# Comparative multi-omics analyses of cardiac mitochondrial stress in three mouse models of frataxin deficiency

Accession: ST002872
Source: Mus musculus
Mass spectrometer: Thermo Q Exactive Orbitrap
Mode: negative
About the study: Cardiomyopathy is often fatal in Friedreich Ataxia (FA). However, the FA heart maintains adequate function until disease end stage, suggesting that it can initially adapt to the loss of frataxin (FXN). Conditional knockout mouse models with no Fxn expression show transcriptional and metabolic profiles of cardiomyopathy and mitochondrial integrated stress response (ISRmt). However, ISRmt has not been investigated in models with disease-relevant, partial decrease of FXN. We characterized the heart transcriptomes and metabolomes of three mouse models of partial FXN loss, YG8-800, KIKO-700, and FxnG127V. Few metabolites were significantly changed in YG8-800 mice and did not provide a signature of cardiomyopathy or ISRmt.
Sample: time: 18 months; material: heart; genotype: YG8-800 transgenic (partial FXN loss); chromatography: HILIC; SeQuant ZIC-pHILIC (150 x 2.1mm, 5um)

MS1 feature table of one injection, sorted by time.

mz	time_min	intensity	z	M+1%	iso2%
138.020	19.17	2.6e5	-	-	-
112.015	19.17	2.6e5	-	-	-
198.052	19.17	2.6e5	-	-	-
176.058	19.17	2.5e5	-	-	-
124.004	19.17	2.5e5	-	-	-
81.046	19.17	2.5e5	-	-	-
96.020	19.17	2.4e5	-	-	-
142.062	19.17	2.4e5	-	-	-
94.041	19.17	2.4e5	-	-	-
114.031	19.17	2.3e5	-	-	-
84.020	19.17	2.3e5	-	-	-
160.063	19.17	2.1e5	-	-	-
210.088	19.17	2.0e5	-	-	-
96.033	19.17	1.9e5	-	-	-
197.068	19.17	1.9e5	-	-	-
235.084	19.17	1.8e5	-	-	-
126.067	19.17	1.8e5	-	-	-
151.026	19.17	1.7e5	-	-	-
172.052	19.17	1.7e5	-	-	-
219.052	19.17	1.6e5	-	-	-
163.026	19.17	1.6e5	-	-	-
195.089	19.17	1.6e5	-	-	-
233.068	19.17	1.5e5	-	-	-
174.031	19.17	1.5e5	-	-	-
224.068	19.17	1.5e5	-	-	-
185.047	19.17	1.4e5	-	-	-
187.072	19.17	1.4e5	-	-	-
193.036	19.17	1.4e5	-	-	-
199.072	19.17	1.4e5	-	-	-
124.028	19.17	1.4e5	-	-	-
197.057	19.17	1.3e5	-	-	-
136.040	19.17	1.3e5	-	-	-
198.088	19.17	1.3e5	-	-	-
117.046	19.17	1.3e5	-	-	-
222.088	19.17	1.2e5	-	-	-
77.014	19.17	1.2e5	-	-	-
216.052	19.17	1.2e5	-	-	-
174.078	19.17	1.1e5	-	-	-
211.047	19.17	1.1e5	-	-	-
200.068	19.17	1.1e5	-	-	-
93.046	19.17	1.0e5	-	-	-
201.042	19.17	1.0e5	-	-	-
156.067	19.17	9.9e4	-	-	-
267.073	19.17	9.7e4	-	-	-
101.061	19.17	9.7e4	-	-	-
89.014	19.17	9.6e4	-	-	-
208.084	19.17	9.4e4	-	-	-
222.063	19.17	9.3e4	-	-	-
170.046	19.17	9.1e4	-	-	-
260.079	19.17	8.7e4	-	-	-
238.058	19.17	8.4e4	-	-	-
195.041	19.17	8.4e4	-	-	-
106.045	19.17	8.0e4	-	-	-
259.095	19.17	7.5e4	-	-	-
